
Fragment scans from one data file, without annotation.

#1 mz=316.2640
316.2640 1.000
